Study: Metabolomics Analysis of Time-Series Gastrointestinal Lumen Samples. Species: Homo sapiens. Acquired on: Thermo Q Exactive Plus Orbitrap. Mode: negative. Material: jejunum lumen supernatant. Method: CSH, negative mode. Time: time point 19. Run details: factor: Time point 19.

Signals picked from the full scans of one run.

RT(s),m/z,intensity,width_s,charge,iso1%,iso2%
5,141.0151,3.9e6,5,-,-,-
8,214.0793,6.8e5,4,-,-,-
10,141.0151,4.1e6,9,-,-,-
11,212.1272,9.3e5,6,-,-,-
11,114.9345,5.8e5,5,-,-,-
13,212.1302,1.2e6,4,-,-,-
14,212.0140,9.7e5,3,-,-,-
15,212.0197,8.7e5,5,-,-,-
16,114.9345,8.2e5,7,-,-,-
17,212.1269,7.1e5,3,-,-,-
20,141.0151,4.0e6,4,-,-,-
22,162.8407,3.1e6,1,-,-,-
22,164.8378,3.1e6,1,-,-,-
22,330.9172,2.7e6,1,1,25,43
22,258.9196,1.1e6,1,-,-,-
22,200.9482,8.6e5,4,-,-,-
22,198.9526,7.5e5,1,-,-,-
22,329.9208,7.2e5,1,-,-,-
22,236.9146,6.6e5,2,-,-,-
22,162.8373,5.5e5,2,-,-,-
22,312.9068,5.3e5,1,-,-,-
22,187.0959,4.3e6,2,1,10,-
22,230.0112,1.4e6,2,-,-,-
22,367.2421,1.1e6,4,1,22,32
22,197.8063,9.8e5,2,-,-,-
22,212.0143,9.3e5,2,-,-,-
22,195.8092,8.1e5,2,-,-,-
22,197.0299,7.8e5,2,-,-,-
22,173.0801,7.3e5,2,-,-,-
22,239.9956,6.0e5,1,-,-,-
22,134.8928,5.5e5,2,-,-,-
23,484.2812,1.9e6,2,1,28,32
23,187.0053,1.1e6,1,-,-,-
23,203.0003,6.4e5,1,-,-,-
23,464.2992,1.9e7,2,1,29,5
23,448.3046,1.6e7,2,1,28,5
23,514.2817,9.2e6,2,1,28,-
23,186.1119,2.3e6,3,1,12,-
23,214.1431,1.2e6,4,-,-,-
23,123.9002,7.9e5,13,-,-,-
23,352.0843,7.2e5,2,-,-,-
23,378.0998,6.4e5,2,-,-,-
23,169.8322,6.3e5,3,-,-,-
23,522.2574,5.8e5,2,-,-,-
23,446.2889,5.3e5,2,-,-,-
23,200.1275,5.2e5,3,-,-,-
24,498.2871,1.7e7,2,1,28,4
24,114.9345,1.2e6,6,-,-,-
24,293.1745,6.8e5,3,1,19,-
24,116.9327,5.2e5,17,-,-,-
24,391.2866,6.0e6,3,1,22,-
24,377.0836,2.0e6,3,-,-,-
24,325.1826,1.4e6,2,-,-,-
24,212.0169,1.3e6,29,1,12,-
24,311.1671,1.1e6,2,-,-,-
24,142.9771,6.7e5,3,-,-,-
24,379.0804,6.6e5,3,-,-,-
24,341.1069,5.4e5,2,-,-,-
25,215.0311,9.2e5,3,-,-,-
25,217.0014,4.4e6,1,-,-,-
25,165.0400,1.4e6,2,-,-,-
25,130.0855,8.8e5,3,-,-,-
25,234.9742,5.6e5,1,-,-,-
25,141.0151,1.4e7,1,-,-,-
25,171.1009,3.7e6,2,1,9,-
25,228.1591,1.2e6,5,1,17,-
25,126.9995,6.4e5,11,-,-,-
27,141.0151,1.4e7,5,1,5,-
27,464.2992,9.2e6,2,1,29,-
27,514.2817,2.9e6,3,1,27,-
27,242.1747,1.3e7,3,1,15,-
27,221.1167,4.4e6,3,1,14,-
27,179.0557,1.4e6,4,1,9,-
27,212.0847,1.1e6,16,1,11,-
27,150.0542,6.8e5,4,-,-,-
28,498.2870,3.5e7,2,1,31,4
28,448.3045,3.4e7,3,1,29,4
28,530.3073,8.9e5,3,1,44,-
28,212.0137,7.9e5,3,-,-,-
28,212.0203,7.4e5,3,-,-,-
29,556.3286,3.2e6,2,1,32,-
29,212.1286,1.2e6,6,-,-,-
29,283.1090,7.2e5,2,-,-,-
29,270.2061,6.8e5,3,-,-,-
31,212.1319,1.2e6,6,1,12,-
31,515.3022,9.5e5,2,1,25,-
31,158.0594,8.8e5,2,-,-,-
32,482.2923,1.9e6,2,1,29,-
32,141.0151,6.4e6,2,-,-,-
32,174.9522,1.1e6,155,-,-,-
33,339.2635,1.4e7,2,1,20,2
33,154.9456,2.3e6,7,-,-,-
33,375.2402,6.1e5,2,1,23,34
33,212.1280,1.1e6,4,-,-,-
33,176.9476,5.9e5,62,-,-,-
34,212.0205,6.3e5,2,-,-,-
36,277.1795,6.8e6,2,1,19,-
36,265.1467,3.2e6,2,1,12,4
36,232.9233,1.5e6,126,-,-,-
38,297.1515,8.7e6,2,1,18,5
